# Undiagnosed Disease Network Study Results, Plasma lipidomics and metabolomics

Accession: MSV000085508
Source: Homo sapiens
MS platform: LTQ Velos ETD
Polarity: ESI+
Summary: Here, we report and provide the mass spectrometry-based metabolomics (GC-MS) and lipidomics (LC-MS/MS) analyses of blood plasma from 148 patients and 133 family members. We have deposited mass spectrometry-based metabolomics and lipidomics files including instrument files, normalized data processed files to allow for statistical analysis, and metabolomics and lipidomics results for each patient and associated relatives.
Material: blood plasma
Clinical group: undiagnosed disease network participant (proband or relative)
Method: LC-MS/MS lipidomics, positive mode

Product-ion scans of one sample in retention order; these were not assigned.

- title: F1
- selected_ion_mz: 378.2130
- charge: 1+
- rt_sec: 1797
360.3144;100
361.1971;57
318.2107;34
99.0964;22
115.1076;20
320.1876;18
319.2657;18
113.1457;16
248.0692;16
332.1732;16
293.1324;14
334.2173;13
343.2462;11
342.3531;11
290.2818;11
123.1332;11
157.1051;10
159.0635;9
141.1383;9
336.2380;9
315.2213;7
195.2195;7
359.3961;6
322.2657;6
142.1201;6
231.1588;6
155.1160;5
311.2007;5
125.1465;5
305.2184;4
274.0276;4
304.2549;4

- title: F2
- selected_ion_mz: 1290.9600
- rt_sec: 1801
969.8338;100
683.5534;26
973.9693;24
687.5882;16
971.9335;13
1274.0546;5

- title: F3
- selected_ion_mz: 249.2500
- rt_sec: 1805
132.1395;100
118.1588;31
231.1793;12

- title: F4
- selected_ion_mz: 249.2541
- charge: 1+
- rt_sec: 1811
132.1277;100
118.1412;29
231.1408;10

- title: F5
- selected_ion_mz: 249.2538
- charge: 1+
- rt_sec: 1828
132.1383;100
118.1166;31
231.1135;12

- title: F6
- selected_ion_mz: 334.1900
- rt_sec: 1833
316.2747;100
215.2256;62
317.2711;58
274.2492;32
275.1309;26
276.0547;23
299.1411;19
109.1196;16
249.2310;16
115.1153;15
306.3026;15
169.1606;14
298.2851;14
167.1782;14
131.1248;13
171.2059;12
99.1275;10
182.8819;10
271.2185;9
141.1379;9
202.0771;8
207.1286;8
201.1364;8
260.1245;7
186.9903;7
257.1717;7
153.1918;7
203.1815;6
292.2148;6
267.2010;6
235.1939;6
253.2109;6
288.3396;5
263.1968;5
278.2288;5
195.1603;5

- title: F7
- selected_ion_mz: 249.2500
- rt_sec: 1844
132.1482;100
118.1060;27
231.1286;11

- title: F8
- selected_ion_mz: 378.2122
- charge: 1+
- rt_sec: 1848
360.3108;100
361.1998;71
318.1270;29
319.2167;25
99.0983;22
248.2191;13
336.2615;13
320.2336;12
342.2061;12
343.2188;11
332.2416;11
111.0420;11
157.0908;9
290.2355;9
359.4298;8
195.1646;8
333.2503;7
293.0785;7
155.1772;6
271.0988;6
306.1494;6
235.2221;6
316.1567;6
369.2115;5
272.1901;5
334.2097;5
304.2385;5
142.1355;5
244.2006;5
301.2605;5
315.2410;5
231.0459;4
137.0538;4
192.2094;4
113.1198;4
278.1624;4

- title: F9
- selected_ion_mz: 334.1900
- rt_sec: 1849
316.2808;100
317.2420;59
215.1372;54
115.1333;22
274.2211;16
171.1465;13
276.1505;13
290.2243;12
99.1308;12
249.0877;11
169.1912;11
113.0865;10
155.1490;10
288.1931;10
299.2188;9
149.0963;7
292.1663;7
298.2812;7
306.2257;6
248.0423;6
194.1812;6
183.2173;5
123.1359;5
164.1832;5
167.1346;5
292.9330;5
141.1066;5
256.3059;4
131.1113;4
222.2794;4
262.1829;4
152.1920;4
220.2062;4

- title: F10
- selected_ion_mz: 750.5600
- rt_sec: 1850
732.6711;100
690.5234;49
665.1566;33
692.4066;25
733.5854;21
704.6462;17
731.6689;17
620.3455;16
715.4255;16
691.5464;15
714.3253;13
562.4099;13
689.6161;12
629.1018;12
676.5847;11
621.5406;11
522.5171;10
663.5219;10
465.2761;10
666.0867;10
688.8499;10
523.5689;9
626.7454;9
504.3884;9
720.4783;8
634.4203;8
507.3398;8
405.1125;8
503.3219;8
706.6868;8
729.5727;7
587.3704;7
652.6317;7
669.5073;7
712.1194;7
574.5038;7

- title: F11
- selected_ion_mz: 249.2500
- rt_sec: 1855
132.1411;100
118.1446;26
231.1445;8

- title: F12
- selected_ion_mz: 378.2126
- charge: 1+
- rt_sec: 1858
360.2140;100
361.3082;65
318.2098;28
343.2653;22
319.2081;21
99.0693;18
115.1517;16
97.1184;15
113.0961;15
317.3363;14
111.0465;14
320.1209;14
123.1128;13
342.2939;11
195.1066;11
321.0699;11
157.1294;10
293.1249;10
332.2679;9
248.1941;9
337.1241;9
300.9462;8
336.3658;8
289.1564;7
290.2313;7
334.2578;7
101.1115;7
141.1525;6
350.3457;6
196.1671;5
335.2508;5
315.1113;5
311.2193;5
155.1230;5
268.1750;5
169.1021;4

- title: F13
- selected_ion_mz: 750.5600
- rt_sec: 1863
732.6757;100
690.5813;76
733.4532;42
692.5726;36
665.2436;35
731.8598;27
620.5474;26
691.7637;24
714.3480;21
689.7457;19
707.5415;18
706.5920;15
674.2352;15
562.4228;12
626.7618;12
715.6541;12
662.5962;11
663.4638;11
666.2014;11
503.3785;10
591.3187;10
479.3957;10
675.9423;10
644.6934;10
523.5723;9
688.7437;9
507.6003;9
494.5706;9
704.5757;8
490.4429;8
742.1935;8
705.5012;8
303.2380;8
565.4299;8
605.3039;8
548.4815;8

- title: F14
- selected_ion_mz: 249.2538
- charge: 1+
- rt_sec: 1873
132.1144;100
118.1148;32
231.2310;11

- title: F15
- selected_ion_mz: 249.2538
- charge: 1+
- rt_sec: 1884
132.1239;100
118.1096;28
231.1265;10

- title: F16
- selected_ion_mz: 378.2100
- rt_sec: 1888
99.0438;100
97.0645;90
360.1887;82
317.1459;66
141.0901;59
123.0800;56
282.7493;51
164.0547;47
318.2112;47
360.2437;44
349.0313;42
207.9242;42
320.0471;41
91.0321;36
112.9170;35

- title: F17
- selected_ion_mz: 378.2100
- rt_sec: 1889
360.2815;100
361.1923;62
318.1951;36
319.2074;29
99.0757;27
342.3013;23
97.0730;21
336.2922;18
343.2707;16
115.1289;15
248.2379;15
123.0630;14
111.1313;14
141.1651;14
157.0680;12
290.2224;12
333.3450;11
359.3693;11
113.1107;11
334.2929;10
289.3420;10
320.2050;9
195.1971;8
196.2297;8
95.0886;7
101.1137;7
137.1368;7
171.1800;6
293.2310;6
316.7178;6
135.0648;6
278.1357;5
301.2619;5
315.2567;5
321.0519;5
191.2032;5

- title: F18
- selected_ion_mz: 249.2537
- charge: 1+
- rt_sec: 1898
132.1160;100
118.1432;30
231.1332;9

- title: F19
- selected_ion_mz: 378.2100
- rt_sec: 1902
99.0438;100
97.0646;67
95.0860;53
123.0802;51
113.0602;45
154.0586;42
212.7645;40
305.3447;40
254.8331;39
155.0425;39
336.9648;36

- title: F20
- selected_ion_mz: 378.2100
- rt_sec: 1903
360.2440;100
361.1695;68
318.1677;38
319.1456;28
320.2944;23
99.0302;17
293.0438;15
113.0829;15
101.0705;14
141.1338;13
115.1560;12
343.2697;12
332.2776;11
334.1393;11
248.0916;11
342.1585;10
157.0650;10
336.2998;9
316.2021;9
123.1223;8
265.9555;8
290.2696;7
315.2463;6
195.1342;6
280.2377;6
301.3390;6
95.0995;5
337.1734;5
333.3281;5
191.2309;5
139.1536;4
193.1856;4
231.2139;4

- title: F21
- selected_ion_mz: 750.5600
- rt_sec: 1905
732.9015;100
732.2363;69
690.5929;61
733.6191;50
692.4476;46
620.4910;38
689.7546;35
665.3536;31
714.6545;29
626.7061;25
715.5245;23
676.6404;21
691.4089;19
706.7811;19
636.5432;18
693.4534;16
662.6505;16
650.4885;15
720.4666;15
648.5270;14
309.2355;14
613.9632;14
707.8013;14
605.4214;13
507.5513;13
560.4996;13
666.1439;13
619.5223;12
674.5326;12
634.6139;11
493.5071;11
663.5859;11
633.3420;11
604.4902;11
460.2084;10
723.7466;10

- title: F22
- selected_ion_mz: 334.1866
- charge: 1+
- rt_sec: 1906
316.2745;100
317.1852;65
215.1539;41
274.2525;18
275.1768;16
115.0951;16
276.0692;15
99.1198;14
169.2063;14
141.1252;13
299.2357;13
298.2197;12
166.9996;10
149.0361;10
109.0929;8
292.1815;8
105.1384;8
131.1067;8
249.1949;8
157.1889;7
273.3099;7
113.1522;7
259.2145;7
290.0732;7
187.1237;7
325.7639;6
203.2437;6
123.1462;6
153.1673;6
242.0722;6
226.9992;6
277.2219;6
201.1411;5
221.1754;5
207.1776;5
127.1601;5

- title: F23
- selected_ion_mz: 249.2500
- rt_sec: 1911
132.0943;100
118.1268;28
231.1541;10

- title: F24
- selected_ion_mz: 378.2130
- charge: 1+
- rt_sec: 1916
360.2547;100
361.1586;75
318.1777;30
319.1906;25
320.1424;19
248.2211;18
157.1370;18
123.0821;18
343.2007;17
115.1006;16
113.0651;14
342.2752;14
141.1491;13
334.2409;12
195.1889;9
293.0120;8
290.2774;7
111.1427;7
125.0750;7
291.1848;7
337.1783;7
332.3477;7
191.2159;6
350.3059;6
315.1258;6
155.1099;6
321.2789;6
295.2525;6
336.1515;5
333.2283;5
272.3162;5
301.0891;5
101.1196;5
222.2480;5
171.2222;4
322.2792;4

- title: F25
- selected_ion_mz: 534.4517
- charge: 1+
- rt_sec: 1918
517.2451;100
516.3232;64
474.4462;37
525.5403;33
499.1224;30
475.3404;20
473.6548;17
476.2121;15
415.8553;14
477.1597;12
439.3710;10
491.2855;10
446.4814;9
490.0737;9
404.2960;9
449.1154;9
457.2415;6
518.3170;6
492.3211;6
452.8847;6
460.3988;6
471.2861;6
333.1848;6
293.2544;5
421.2022;5
447.2972;5
384.9128;5
434.4200;5
267.1424;5
361.1483;5
391.0819;5
329.2002;5
433.3629;5
277.1925;4
388.3168;4
402.1526;4

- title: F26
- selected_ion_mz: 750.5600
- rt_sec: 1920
732.6117;100
690.4154;47
733.4858;42
692.3918;42
665.2926;38
620.3110;21
731.7673;20
626.6855;18
707.6126;16
689.7324;16
714.9801;15
691.3142;14
706.4763;14
283.2467;14
479.5640;13
693.2108;13
632.6227;12
629.9404;11
704.5101;11
562.4711;11
535.8137;11
715.7020;10
674.5676;10
634.5031;10
676.4197;10
688.2637;9
705.4548;9
490.4179;9
388.3424;8
663.5970;8
434.2287;8
523.6083;8
604.6091;8
506.3082;8
576.7540;7
723.4711;7

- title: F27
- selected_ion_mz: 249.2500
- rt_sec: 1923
132.1214;100
118.0782;30
231.1088;9

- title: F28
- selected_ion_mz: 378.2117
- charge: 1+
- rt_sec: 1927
99.0439;100
123.0801;91
97.0644;79
360.2617;65
141.0909;51
95.0855;49
324.2936;47
281.1276;42
115.0749;41
260.1026;38
231.2491;37
329.0782;37
211.7767;35
145.1187;34
102.1102;34
348.6770;33
305.1609;31
152.1379;28

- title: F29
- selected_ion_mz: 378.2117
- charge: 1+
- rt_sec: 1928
360.1773;100
361.1145;58
318.1613;28
319.1365;22
97.1043;20
343.1034;20
99.0965;17
115.0658;14
248.1123;12
113.0873;11
321.1339;11
290.2131;10
293.1133;10
320.1700;10
157.0980;10
206.0977;10
334.1499;10
350.0301;9
332.2274;9
335.1889;9
137.1162;8
342.2063;8
101.0892;8
141.1707;7
155.2027;7
304.1219;6
369.1255;6
181.1008;6
123.0350;6
171.0616;6
296.1692;6
301.2151;5
125.0128;5
278.3492;5
362.0128;5
333.2281;4

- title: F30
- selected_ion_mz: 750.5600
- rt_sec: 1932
732.7815;100
690.5245;39
692.5006;29
665.2479;27
733.7128;25
714.4510;17
689.6959;15
691.5173;13
620.4659;10
731.9330;10
434.2183;10
493.4571;10
687.4504;9
715.5877;9
663.6146;9
707.5281;9
706.5392;8
674.5165;7
578.4955;7
632.2321;7
636.5234;7
562.5111;7
403.2050;6
479.4193;6
634.7715;6
662.5737;6
626.7773;6
723.3128;6
615.5867;6
508.5140;6
704.9185;6
666.3868;5
239.1658;5
592.5396;5
693.3970;5
462.2575;5
